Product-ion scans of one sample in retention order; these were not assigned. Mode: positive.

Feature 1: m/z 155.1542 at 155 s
83.086 3
93.070 1
95.049 2
96.044 2
97.065 19
109.065 2
111.081 1
113.964 6
114.091 42
115.095 4
131.974 2
138.091 3
139.075 2
155.154 100

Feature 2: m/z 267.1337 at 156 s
99.044 5
100.112 17
114.091 11
117.055 9
119.085 5
120.081 16
121.101 7
124.076 11
131.086 5
136.075 8
147.080 8
149.096 5
161.096 12
162.091 5
163.075 8
164.071 5
166.086 23
176.107 9
178.086 8
180.102 8
190.086 11
191.119 7
204.102 17
206.118 9
208.096 14
221.131 7
222.113 16
222.150 8
227.176 21
232.096 15
235.108 15
249.124 26
249.160 8
250.106 53
250.145 10
267.134 100

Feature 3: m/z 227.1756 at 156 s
83.086 4
100.112 100
101.115 8
114.091 85
115.095 7
209.165 29
210.168 5
227.176 44

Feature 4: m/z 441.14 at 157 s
95.049 7
114.091 100
201.092 16
203.069 8
205.085 12
213.091 13
227.070 8
251.106 8
255.101 17
257.081 16
269.118 12
271.097 15
297.111 13
299.091 14
299.126 7
315.088 15
343.081 13
343.119 22
359.117 13
360.112 12
361.092 22
361.127 23
377.130 10
378.119 19
379.103 19
379.147 7
389.081 10
389.128 23
405.126 7
406.114 27
407.097 22
407.142 27
423.141 22
424.121 23
425.147 21
441.138 30

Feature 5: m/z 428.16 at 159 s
114.091 100
125.059 15
173.097 10
175.075 8
185.096 7
187.076 12
213.091 12
217.087 8
227.107 14
229.087 14
241.086 8
255.101 15
257.081 15
257.117 12
259.097 13
283.096 17
285.112 12
287.090 15
301.107 27
303.120 11
319.117 18
329.102 26
329.137 9
347.076 12
347.113 41
348.112 17
357.096 13
365.086 17
365.126 27
375.108 42
392.097 8
393.086 8
393.120 54
394.118 19
411.134 32
428.164 17

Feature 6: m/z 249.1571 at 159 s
136.073 10
137.077 1
249.157 100

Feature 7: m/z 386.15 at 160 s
109.065 22
114.091 78
161.060 25
163.075 27
175.075 21
185.095 20
189.091 25
191.070 20
201.091 21
203.070 23
213.091 23
215.107 33
217.087 23
231.102 27
235.096 22
241.086 24
245.081 20
259.096 38
263.092 21
277.106 26
287.091 35
289.108 20
291.088 24
305.102 64
306.099 21
315.087 20
323.075 22
323.113 62
324.114 21
333.096 64
333.133 44
351.109 100
351.145 20
352.107 33
369.118 60
370.117 27

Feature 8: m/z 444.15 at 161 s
86.096 14
109.065 14
114.091 85
149.060 13
189.091 13
193.049 14
201.091 13
229.086 15
231.068 13
231.100 13
243.102 13
245.117 14
257.081 30
257.116 21
271.097 25
289.107 24
299.090 25
301.107 21
317.103 41
321.094 16
327.086 24
327.122 14
335.113 27
345.096 45
345.134 33
363.106 52
363.146 15
364.107 22
373.089 13
373.128 29
381.119 42
391.099 47
391.140 40
409.111 100
410.115 29
427.120 36

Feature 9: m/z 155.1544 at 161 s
83.086 3
95.086 1
97.065 10
111.081 1
113.964 2
114.091 19
115.095 2
131.974 1
138.091 1
139.075 1
155.154 100

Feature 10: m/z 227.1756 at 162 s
83.086 4
100.112 100
101.115 8
114.091 11
209.165 29
210.168 5
227.176 40

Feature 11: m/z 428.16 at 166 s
95.049 22
111.044 23
147.081 21
175.076 22
191.070 20
213.091 26
217.086 28
229.086 29
241.087 21
259.096 27
273.112 29
275.091 23
283.096 31
287.090 21
301.106 34
305.102 24
315.086 24
319.082 25
319.118 30
329.102 43
329.139 22
347.075 22
347.114 75
348.114 21
357.095 23
364.106 25
365.088 24
365.127 48
366.122 27
375.105 60
375.145 26
393.079 21
393.119 100
394.119 25
411.131 65
412.128 31

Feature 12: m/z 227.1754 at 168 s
83.086 4
100.112 100
101.115 8
209.165 28
210.168 5
227.176 40

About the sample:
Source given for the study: environmental samples
Instrument: Q Exactive
Preparation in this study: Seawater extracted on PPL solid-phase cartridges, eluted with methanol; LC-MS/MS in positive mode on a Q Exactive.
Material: seawater dissolved organic matter
Method: positive mode
Extract: PPL solid-phase extraction
Study: Marine DOM Hawaii K-Bay Survey
